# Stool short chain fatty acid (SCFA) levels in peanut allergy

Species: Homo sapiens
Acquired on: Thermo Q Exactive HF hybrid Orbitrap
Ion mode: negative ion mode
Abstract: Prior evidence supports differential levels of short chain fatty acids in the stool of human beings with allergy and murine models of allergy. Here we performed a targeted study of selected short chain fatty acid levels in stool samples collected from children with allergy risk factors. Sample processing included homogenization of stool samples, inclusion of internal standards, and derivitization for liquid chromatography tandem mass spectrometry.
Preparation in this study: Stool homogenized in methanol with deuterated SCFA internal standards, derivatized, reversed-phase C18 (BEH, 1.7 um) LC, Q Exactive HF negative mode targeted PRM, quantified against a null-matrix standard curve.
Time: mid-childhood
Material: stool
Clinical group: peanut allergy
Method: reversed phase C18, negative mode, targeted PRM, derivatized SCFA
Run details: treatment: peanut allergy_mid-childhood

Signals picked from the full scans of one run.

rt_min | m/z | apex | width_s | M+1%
9.90 | 257.139 | 6.5e3 | 5 | -
9.90 | 326.169 | 6.4e3 | 4 | -
9.91 | 432.865 | 8.0e3 | 21 | -
9.91 | 431.228 | 1.1e4 | 3 | -
9.91 | 313.175 | 8.0e3 | 5 | -
9.91 | 399.919 | 6.5e3 | 5 | -
9.92 | 335.186 | 8.1e3 | 7 | -
9.92 | 283.085 | 7.9e3 | 10 | -
9.92 | 273.170 | 7.5e3 | 3 | -
9.92 | 437.848 | 7.2e3 | 8 | -
9.92 | 274.960 | 7.2e3 | 10 | -
9.92 | 271.191 | 7.1e3 | 2 | -
9.92 | 381.192 | 1.6e4 | 5 | -
9.92 | 174.913 | 1.5e4 | 4 | -
9.92 | 235.860 | 7.5e3 | 4 | -
9.93 | 385.132 | 2.1e4 | 4 | -
9.93 | 383.134 | 8.5e3 | 8 | -
9.93 | 187.133 | 7.0e3 | 12 | -
9.93 | 433.836 | 6.8e3 | 3 | -
9.93 | 362.902 | 6.5e3 | 6 | -
9.93 | 395.207 | 6.1e3 | 3 | -
9.93 | 257.175 | 1.0e4 | 5 | -
9.93 | 215.165 | 8.1e3 | 6 | -
9.93 | 181.931 | 8.0e3 | 3 | -
9.93 | 394.891 | 7.0e3 | 6 | -
9.93 | 187.873 | 6.8e3 | 11 | -
9.93 | 311.096 | 6.3e3 | 5 | -
9.93 | 402.898 | 6.1e3 | 2 | -
9.94 | 430.928 | 7.3e3 | 8 | -
9.94 | 382.861 | 7.3e3 | 11 | -
9.94 | 162.019 | 6.9e3 | 3 | -
9.94 | 389.891 | 6.9e3 | 11 | -
9.94 | 170.832 | 7.9e3 | 10 | -
9.94 | 267.106 | 6.4e3 | 6 | -
9.94 | 295.137 | 6.1e3 | 2 | -
9.95 | 259.909 | 7.3e3 | 10 | -
9.95 | 277.906 | 6.6e3 | 5 | -
9.95 | 244.985 | 6.0e3 | 5 | -
9.95 | 159.938 | 6.0e3 | 5 | -
9.96 | 374.135 | 1.7e4 | 3 | -
9.96 | 391.126 | 1.4e4 | 3 | -
9.96 | 184.895 | 7.1e3 | 4 | -
9.96 | 425.162 | 6.4e3 | 6 | -
9.97 | 328.130 | 2.4e4 | 3 | -
9.97 | 319.113 | 1.7e4 | 3 | -
9.97 | 364.107 | 9.5e3 | 3 | -
9.97 | 435.123 | 8.6e3 | 10 | -
9.97 | 286.969 | 7.4e3 | 9 | -
9.97 | 273.134 | 6.8e3 | 5 | -
9.97 | 360.857 | 8.2e3 | 20 | -
9.97 | 346.158 | 6.7e3 | 3 | -
9.98 | 331.079 | 1.9e4 | 3 | -
9.98 | 383.207 | 1.1e4 | 6 | -
9.98 | 162.892 | 6.2e3 | 5 | -
9.98 | 345.170 | 1.5e4 | 4 | -
9.98 | 444.891 | 7.6e3 | 4 | -
9.98 | 375.181 | 2.7e4 | 3 | 22
9.98 | 397.163 | 2.1e4 | 3 | -
9.99 | 386.862 | 8.4e3 | 26 | -
9.99 | 314.924 | 7.2e3 | 13 | -
9.99 | 350.923 | 7.1e3 | 4 | -
9.99 | 392.869 | 6.6e3 | 3 | -
9.99 | 219.949 | 6.6e3 | 15 | -
9.99 | 279.085 | 7.7e3 | 17 | -
9.99 | 159.101 | 7.7e3 | 18 | -
9.99 | 393.893 | 6.4e3 | 2 | -
10.00 | 215.009 | 2.3e4 | 3 | -
10.00 | 190.948 | 1.9e4 | 6 | -
10.00 | 424.911 | 6.3e3 | 3 | -
10.01 | 453.080 | 8.0e3 | 2 | -
10.01 | 373.169 | 6.2e3 | 3 | -
10.01 | 379.233 | 6.9e3 | 7 | -
10.01 | 319.889 | 6.6e3 | 2 | -
10.02 | 235.861 | 8.7e3 | 20 | -
10.02 | 256.939 | 8.1e3 | 6 | -
10.02 | 153.867 | 7.1e3 | 2 | -
10.02 | 384.884 | 6.1e3 | 5 | -
10.02 | 255.106 | 1.4e4 | 5 | -
10.02 | 322.904 | 7.6e3 | 5 | -
10.02 | 403.878 | 6.3e3 | 6 | -
10.02 | 459.884 | 6.6e3 | 4 | -
10.02 | 239.935 | 6.5e3 | 3 | -
10.03 | 223.901 | 9.2e3 | 28 | -
10.03 | 236.887 | 6.3e3 | 2 | -
10.03 | 187.133 | 6.3e3 | 1 | -
10.04 | 174.996 | 1.3e4 | 4 | -
10.04 | 315.833 | 7.1e3 | 11 | -
10.04 | 382.138 | 7.1e3 | 3 | -
10.04 | 175.060 | 6.6e3 | 4 | -
10.04 | 385.938 | 6.3e3 | 11 | -
10.04 | 342.872 | 6.6e3 | 5 | -
10.05 | 461.122 | 1.2e4 | 4 | -
10.05 | 373.149 | 1.0e4 | 20 | -
10.05 | 385.122 | 8.8e3 | 21 | -
10.05 | 432.865 | 7.4e3 | 18 | -
10.05 | 449.122 | 1.4e4 | 3 | -
10.05 | 399.919 | 6.9e3 | 2 | -
10.05 | 295.881 | 6.6e3 | 4 | -
10.06 | 285.126 | 8.6e3 | 9 | -
10.06 | 228.095 | 8.5e3 | 4 | -
